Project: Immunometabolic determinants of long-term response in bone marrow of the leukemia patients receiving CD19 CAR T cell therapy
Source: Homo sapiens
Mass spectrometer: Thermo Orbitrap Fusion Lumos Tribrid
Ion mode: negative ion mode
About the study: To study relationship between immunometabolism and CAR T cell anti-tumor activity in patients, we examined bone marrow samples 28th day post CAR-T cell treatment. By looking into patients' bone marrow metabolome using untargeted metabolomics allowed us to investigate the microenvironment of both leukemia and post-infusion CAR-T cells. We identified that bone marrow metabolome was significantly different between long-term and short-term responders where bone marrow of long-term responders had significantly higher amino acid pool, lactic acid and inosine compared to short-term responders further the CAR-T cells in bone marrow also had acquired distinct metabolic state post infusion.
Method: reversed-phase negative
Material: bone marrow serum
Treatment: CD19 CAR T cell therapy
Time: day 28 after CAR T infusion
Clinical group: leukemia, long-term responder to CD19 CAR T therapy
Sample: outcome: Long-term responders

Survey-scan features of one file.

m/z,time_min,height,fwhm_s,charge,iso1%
451.1477,5.21,5.7e5,2,1,24
769.7868,5.22,7.0e5,3,2,77
195.8112,5.26,3.5e5,10,-,-
199.8050,5.26,1.9e5,10,-,-
334.9116,5.27,2.8e5,83,1,11
328.8947,5.27,2.4e5,88,-,-
611.1377,5.28,6.9e5,3,1,25
457.5862,5.28,1.9e5,3,-,-
309.1096,5.30,3.5e5,3,1,16
502.2523,5.31,2.4e5,3,-,-
566.1348,5.32,9.6e5,2,1,21
627.1328,5.32,7.0e5,2,1,26
202.9133,5.34,4.9e5,90,-,-
160.8422,5.35,5.0e5,83,-,-
162.8392,5.35,4.8e5,83,-,-
221.8426,5.35,2.1e5,82,-,-
158.9787,5.36,3.2e5,93,-,-
206.9727,5.37,6.5e5,219,-,-
256.9553,5.37,2.9e5,86,-,-
212.0500,5.38,3.4e5,3,1,10
252.0450,5.41,2.1e5,3,-,-
496.0649,5.41,2.0e5,3,1,16
536.0104,5.41,1.9e5,3,-,-
267.0964,5.42,3.7e5,3,-,-
259.1301,5.42,2.4e5,3,-,-
307.0420,5.42,2.0e5,3,-,-
589.1152,5.43,1.2e6,2,1,23
245.1145,5.43,1.0e6,3,1,11
227.1040,5.43,8.1e5,3,1,11
184.0617,5.44,1.3e6,3,1,9
580.1512,5.44,1.2e6,2,1,23
224.0544,5.44,4.4e5,3,-,-
630.1397,5.44,2.6e5,3,-,-
263.9995,5.44,1.9e5,3,-,-
657.2866,5.47,2.1e5,2,-,-
279.0987,5.48,3.4e5,3,-,-
188.0929,5.51,2.0e5,3,-,-
628.0625,5.51,1.1e6,2,1,29
610.0993,5.51,4.3e5,2,1,21
696.0501,5.51,2.7e5,2,1,31
665.0525,5.51,2.6e5,2,1,46
614.1087,5.51,2.3e5,3,1,28
604.0836,5.51,2.0e5,2,-,-
486.1781,5.51,2.0e5,2,-,-
121.0445,5.52,3.3e5,9,-,-
630.1391,5.53,8.2e5,2,1,22
716.0900,5.53,2.2e5,3,-,-
361.1255,5.54,5.4e5,2,1,15
257.8193,5.55,4.2e5,24,-,-
239.9032,5.55,4.2e5,90,-,-
255.8223,5.55,4.0e5,81,-,-
566.0979,5.55,2.3e5,3,-,-
218.1034,5.56,4.6e5,2,-,-
219.8456,5.56,3.2e5,82,-,-
170.8334,5.56,2.1e5,83,-,-
473.0535,5.56,2.0e5,3,-,-
382.1006,5.57,2.9e5,2,-,-
195.8112,5.57,2.6e5,4,-,-
718.0324,5.62,1.2e6,3,1,30
757.9781,5.62,1.2e6,3,1,33
594.1123,5.62,9.3e5,3,1,24
712.0172,5.62,8.3e5,3,-,-
726.9805,5.62,6.0e5,3,-,-
734.0003,5.62,5.9e5,3,-,-
727.9871,5.62,5.8e5,3,1,26
735.0019,5.62,4.7e5,4,-,-
772.9858,5.62,4.4e5,3,1,45
367.4941,5.62,4.4e5,3,-,-
794.9678,5.62,2.9e5,3,1,46
700.5252,5.62,2.4e5,2,2,54
825.9654,5.62,2.1e5,3,1,41
727.0151,5.62,2.1e5,2,-,-
731.9870,5.62,1.9e5,2,-,-
500.1938,5.63,2.4e5,3,-,-
642.0781,5.64,9.4e5,3,1,33
624.1148,5.64,3.5e5,3,-,-
753.0719,5.66,8.2e5,4,1,30
788.1115,5.66,3.4e5,3,1,29
793.0177,5.66,3.3e5,4,1,40
279.0258,5.68,9.1e5,4,2,19
602.0967,5.68,4.5e5,3,1,22
479.1026,5.68,4.1e5,4,1,17
581.0416,5.68,2.6e5,4,1,23
614.3522,5.69,3.6e5,2,-,-
151.0709,5.71,6.2e5,282,-,-
121.0444,5.71,4.0e5,6,-,-
261.9780,5.71,2.1e5,3,-,-
224.9885,5.72,9.5e5,3,-,-
776.0884,5.72,6.7e5,2,-,-
185.0432,5.72,6.3e5,3,-,-
704.0779,5.72,6.1e5,2,-,-
714.0330,5.72,6.1e5,3,1,32
713.0255,5.72,4.9e5,3,-,-
670.0277,5.72,4.3e5,2,1,21
1251.2051,5.72,3.9e5,3,-,-
153.5269,5.72,3.8e5,3,-,-
675.0400,5.72,3.8e5,3,-,-
652.0633,5.72,3.8e5,4,-,-
744.0238,5.72,3.7e5,2,1,38
298.9890,5.72,3.6e5,3,-,-
657.0305,5.72,3.0e5,2,-,-
698.0187,5.72,3.0e5,2,-,-
325.0410,5.72,2.2e5,2,-,-
247.0136,5.72,2.2e5,3,-,-
674.0409,5.72,2.1e5,5,-,-
640.5651,5.72,2.1e5,3,-,-
1229.2234,5.73,1.2e6,2,1,47
534.1517,5.73,9.2e5,2,1,21
647.0581,5.73,2.3e5,2,-,-
153.5309,5.73,2.2e5,4,-,-
776.1611,5.74,5.2e5,6,1,40
543.0647,5.74,3.1e5,5,-,-
145.0507,5.75,3.2e5,25,-,-
149.0278,5.75,2.2e5,2,-,-
333.0400,5.75,2.0e5,3,-,-
271.0699,5.76,9.9e5,3,1,15
740.0551,5.76,6.6e5,4,1,52
515.1049,5.76,5.7e5,2,-,-
943.0662,5.76,5.5e5,4,1,28
694.0931,5.76,5.0e5,3,-,-
429.1552,5.76,5.0e5,2,-,-
949.0819,5.76,4.6e5,5,1,39
700.1086,5.76,4.1e5,3,-,-
506.9640,5.76,4.0e5,5,-,-
967.0449,5.76,4.0e5,4,1,43
709.0574,5.76,3.8e5,2,1,72
116.0505,5.76,3.2e5,3,-,-
567.0814,5.76,3.1e5,3,-,-
507.9739,5.76,2.6e5,6,-,-
716.0761,5.76,2.2e5,3,-,-
700.0635,5.76,2.1e5,3,-,-
493.9758,5.76,2.0e5,4,-,-
331.0222,5.76,1.9e5,3,-,-
551.9805,5.77,1.1e6,5,1,26
1089.1522,5.77,1.1e6,5,1,43
456.0475,5.77,1.0e6,5,1,23
113.0137,5.77,9.2e5,4,-,-
453.0191,5.77,8.1e5,4,-,-
380.9695,5.77,7.6e5,5,1,12
949.0335,5.77,7.5e5,4,1,52
1358.1804,5.77,6.3e5,2,1,58
958.0292,5.77,6.3e5,3,1,69
100.5693,5.77,6.3e5,2,-,-
178.2967,5.77,5.8e5,5,-,-
113.0162,5.77,5.7e5,4,-,-
286.0616,5.77,3.9e5,4,-,-
1131.6492,5.77,3.8e5,2,-,-
370.9668,5.77,3.6e5,4,-,-
502.9713,5.77,3.0e5,5,-,-
472.0228,5.77,2.8e5,4,-,-
434.0265,5.77,2.7e5,4,-,-
226.0769,5.77,2.7e5,4,-,-
100.5714,5.77,2.5e5,2,-,-
366.0180,5.77,2.4e5,4,-,-
113.2639,5.77,2.4e5,4,-,-
224.0105,5.77,2.4e5,4,-,-
441.9002,5.77,2.3e5,3,-,-
149.0468,5.77,2.2e5,4,-,-
1111.0855,5.77,2.2e5,2,-,-
224.0612,5.77,2.2e5,4,-,-
579.9359,5.77,2.1e5,4,-,-
555.0397,5.77,2.1e5,4,-,-
192.0891,5.77,2.0e5,4,-,-
989.0278,5.77,2.0e5,5,1,84
100.6808,5.77,1.9e5,2,-,-
962.1395,5.78,1.3e6,2,1,51
511.9877,5.78,7.8e5,5,-,-
512.9869,5.78,7.6e5,5,-,-
429.1198,5.78,2.9e5,2,-,-
450.7390,5.78,2.3e5,3,-,-
531.0585,5.79,8.0e5,3,-,-
117.0558,5.79,6.0e5,7,-,-
152.1168,5.79,5.4e5,5,-,-
490.0034,5.79,5.2e5,6,-,-
571.0037,5.79,4.3e5,2,-,-
536.0078,5.79,3.6e5,6,-,-
591.9606,5.79,2.6e5,6,-,-
573.9607,5.79,2.2e5,6,-,-
496.0194,5.80,1.1e6,6,1,18
410.0515,5.80,1.1e6,10,1,13
535.9642,5.80,8.4e5,6,1,25
715.0959,5.80,6.3e5,2,-,-
572.1041,5.80,3.5e5,15,1,25
540.9431,5.80,2.7e5,5,-,-
572.9541,5.80,2.6e5,7,-,-
176.0387,5.80,2.4e5,2,-,-
557.9891,5.80,2.0e5,2,-,-
348.0328,5.81,2.3e5,2,-,-
684.1075,5.81,2.3e5,3,-,-
154.9466,5.84,2.9e5,49,-,-
279.0985,5.85,1.2e6,2,1,13
261.0880,5.85,7.5e5,2,1,14
301.0808,5.85,4.1e5,2,-,-
331.0608,5.85,2.4e5,3,-,-
161.0820,5.85,2.0e5,4,-,-
179.0575,5.87,1.2e6,2,1,7
581.0981,5.87,9.5e5,3,1,23
121.0444,5.88,3.3e5,8,-,-
249.0381,5.88,2.3e5,3,-,-
523.0925,5.89,2.1e5,2,-,-
